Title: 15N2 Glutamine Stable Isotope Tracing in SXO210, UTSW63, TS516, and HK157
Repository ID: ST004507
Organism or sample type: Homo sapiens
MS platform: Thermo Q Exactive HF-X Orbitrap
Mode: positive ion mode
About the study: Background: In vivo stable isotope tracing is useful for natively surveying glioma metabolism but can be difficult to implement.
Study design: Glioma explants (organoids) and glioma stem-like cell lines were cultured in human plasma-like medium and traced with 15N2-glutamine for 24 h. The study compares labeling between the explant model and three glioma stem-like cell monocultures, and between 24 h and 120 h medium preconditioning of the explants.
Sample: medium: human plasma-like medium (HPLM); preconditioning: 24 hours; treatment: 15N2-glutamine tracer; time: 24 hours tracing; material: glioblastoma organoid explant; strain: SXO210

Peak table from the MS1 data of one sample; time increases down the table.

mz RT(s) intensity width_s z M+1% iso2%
420.316 515 3.7e4 21 - - -
106.065 515 3.3e4 10 - - -
228.021 516 9.2e4 5 - - -
222.013 516 8.3e4 7 - - -
314.145 516 5.7e4 24 - - -
306.074 516 5.6e4 8 - - -
229.198 516 4.1e4 15 - - -
73.028 516 4.0e4 22 - - -
212.098 518 3.0e5 39 - - -
225.236 518 1.5e5 14 - - -
243.995 518 5.7e4 7 - - -
88.050 518 3.3e4 7 - - -
134.044 519 1.5e5 13 - - -
382.875 519 5.8e4 5 - - -
398.849 519 5.2e4 12 - - -
239.138 519 4.1e4 16 - - -
164.128 519 4.0e4 23 - - -
88.039 519 3.6e4 9 - - -
98.071 519 3.5e4 33 - - -
185.092 520 6.6e4 16 - - -
158.081 520 6.3e4 38 - - -
123.079 520 6.0e4 10 - - -
590.423 520 5.1e4 47 - - -
320.872 520 4.9e4 17 - - -
246.996 520 3.6e4 72 - - -
239.148 521 5.9e4 52 - - -
299.060 521 4.7e4 30 - - -
375.007 522 1.0e5 13 - - -
390.980 522 8.4e4 12 - - -
199.038 522 8.0e4 17 - - -
346.019 522 6.0e4 12 - - -
490.110 522 5.9e4 9 - - -
85.076 522 5.2e4 28 - - -
335.036 522 4.1e4 15 - - -
315.088 522 3.8e4 8 - - -
199.001 522 3.2e4 13 - - -
124.087 523 5.0e5 37 - - -
368.999 523 1.7e5 15 - - -
255.037 523 1.5e5 8 - - -
489.112 523 8.0e4 10 - - -
189.086 523 7.7e4 9 - - -
172.115 523 7.4e4 15 - - -
278.112 523 5.3e4 10 - - -
391.064 523 3.9e4 13 - - -
157.097 523 3.5e4 14 - - -
217.081 525 5.3e5 9 - - -
353.025 525 4.9e5 13 1 11 -
372.070 525 4.1e5 13 - - -
541.032 525 6.3e4 14 - - -
176.091 525 3.7e4 24 - - -
293.096 526 4.9e5 14 1 14 -
497.069 526 1.2e5 10 - - -
239.063 526 8.7e4 9 - - -
177.086 526 8.4e4 24 - - -
519.051 526 8.1e4 13 - - -
133.080 526 5.2e4 14 - - -
661.080 526 4.9e4 7 - - -
287.033 526 4.2e4 15 - - -
231.097 526 4.0e4 13 - - -
557.006 526 4.0e4 13 - - -
226.971 527 4.0e5 28 1 15 6
248.953 527 1.2e5 23 - - -
414.978 527 8.4e4 12 - - -
328.080 527 5.7e4 9 - - -
349.054 527 3.1e4 13 - - -
210.997 528 8.0e5 22 1 9 -
315.066 528 1.4e5 12 - - -
232.978 528 8.3e4 16 - - -
399.004 528 8.0e4 9 - - -
264.927 528 7.3e4 14 - - -
160.060 528 6.0e4 10 - - -
436.959 528 5.5e4 12 - - -
373.073 528 4.9e4 15 - - -
420.986 528 3.9e4 6 - - -
205.081 528 3.3e4 8 - - -
74.096 529 7.0e5 5 - - -
212.052 529 3.1e5 8 - - -
212.099 529 2.9e5 15 - - -
167.033 529 2.6e5 16 1 9 -
190.070 529 1.5e5 9 - - -
389.229 529 4.8e4 6 - - -
252.047 529 4.7e4 30 - - -
85.041 529 4.5e4 5 - - -
212.077 529 4.2e4 20 - - -
94.065 529 3.9e4 9 - - -
212.100 530 2.7e5 47 - - -
190.049 530 1.3e5 27 - - -
140.001 530 1.2e5 38 - - -
252.023 530 7.2e4 20 - - -
228.026 530 6.8e4 9 - - -
212.112 530 4.7e4 37 - - -
170.117 530 3.9e4 37 - - -
288.944 530 3.7e4 15 - - -
97.065 530 3.6e4 22 - - -
405.197 531 1.2e5 50 - - -
235.079 531 8.4e4 18 - - -
421.171 531 6.9e4 69 - - -
297.158 531 4.8e4 22 - - -
336.191 531 3.4e4 8 - - -
422.083 531 3.2e4 10 - - -
204.989 533 9.3e4 13 - - -
242.945 533 8.2e4 45 - - -
185.990 533 7.5e4 12 - - -
220.003 533 5.1e4 13 - - -
259.128 533 4.8e4 12 - - -
139.017 533 4.1e4 7 - - -
200.164 533 4.0e4 37 - - -
115.094 533 3.9e4 12 - - -
369.077 533 3.8e4 10 - - -
182.190 533 3.6e4 12 - - -
194.997 533 3.4e4 13 - - -
122.083 534 3.1e5 12 - - -
201.963 534 8.1e4 12 - - -
315.093 534 4.8e4 5 - - -
213.093 534 4.7e4 13 - - -
236.072 534 4.3e4 52 - - -
241.985 534 3.7e4 12 - - -
472.061 534 3.2e4 6 - - -
83.062 534 3.1e4 6 - - -
203.052 535 8.4e5 9 1 6 -
244.078 535 1.6e5 9 - - -
164.008 535 1.5e5 12 - - -
219.026 535 1.3e5 9 - - -
299.120 535 1.0e5 8 - - -
189.015 535 9.0e4 17 - - -
383.114 535 8.6e4 8 - - -
84.081 535 5.8e4 42 - - -
462.160 535 3.5e4 13 - - -
110.071 536 4.3e5 73 - - -
527.156 536 5.0e4 7 - - -
344.981 536 4.3e4 8 - - -
406.200 536 3.8e4 17 - - -
329.006 536 3.8e4 5 - - -
389.971 537 5.5e4 9 - - -
179.982 537 4.1e4 13 - - -
357.121 537 3.8e4 10 - - -
333.167 538 9.4e4 10 - - -
212.153 538 9.3e4 40 - - -
367.990 538 9.2e4 12 - - -
302.018 538 7.4e4 8 - - -
118.065 538 4.8e4 6 - - -
215.093 538 4.7e4 20 - - -
168.068 538 4.4e4 31 - - -
383.963 538 4.4e4 10 - - -
121.028 538 4.3e4 20 - - -
270.147 538 3.1e4 10 - - -
346.008 540 4.8e5 12 1 13 -
560.076 540 3.7e5 10 1 15 -
122.106 540 1.1e5 46 - - -
87.055 540 9.0e4 27 - - -
173.020 540 8.5e4 6 - - -
582.057 540 7.6e4 13 - - -
120.102 540 5.4e4 32 - - -
118.110 540 4.7e4 46 - - -
212.119 540 3.5e4 25 - - -
100.039 540 3.3e4 13 - - -
124.039 541 5.6e4 7 - - -
403.181 541 5.6e4 18 - - -
208.117 541 4.4e4 9 - - -
158.081 541 4.2e4 75 - - -
122.091 541 3.7e4 13 - - -
212.083 541 3.5e4 10 - - -
151.096 541 3.4e4 18 - - -
215.102 542 3.3e4 7 - - -
148.061 543 4.4e4 10 - - -
103.956 543 3.9e4 27 - - -
115.086 543 3.7e4 20 - - -
354.010 544 3.8e4 8 - - -
123.078 544 3.7e4 10 - - -
357.007 545 2.8e5 13 1 16 57
144.927 545 2.0e5 63 - - -
195.122 545 6.6e4 23 - - -
378.988 545 6.2e4 10 - - -
198.037 545 4.4e4 9 - - -
118.065 545 4.1e4 6 - - -
471.004 545 3.7e4 15 - - -
156.102 545 3.6e4 10 - - -
72.045 545 3.1e4 15 - - -
355.010 546 4.9e5 12 - - -
376.991 546 8.3e4 15 - - -
263.123 546 5.8e4 7 - - -
121.065 546 4.3e4 28 - - -
238.128 546 4.1e4 5 - - -
380.987 546 3.7e4 8 - - -
222.004 546 3.3e4 7 - - -
213.093 546 3.1e4 8 - - -
431.083 549 9.4e4 14 - - -
122.091 549 3.6e4 14 - - -
393.978 550 2.7e5 9 - - -
91.054 550 2.6e5 71 - - -
409.951 550 1.8e5 12 - - -
699.021 550 7.6e4 6 - - -
415.960 550 6.1e4 10 - - -
206.066 550 4.8e4 45 - - -
356.013 550 4.5e4 13 - - -
425.926 550 4.1e4 8 - - -
356.068 550 3.7e4 34 - - -
185.091 550 3.7e4 46 - - -
349.016 551 6.5e5 9 - - -
293.096 551 4.1e5 7 1 9 -
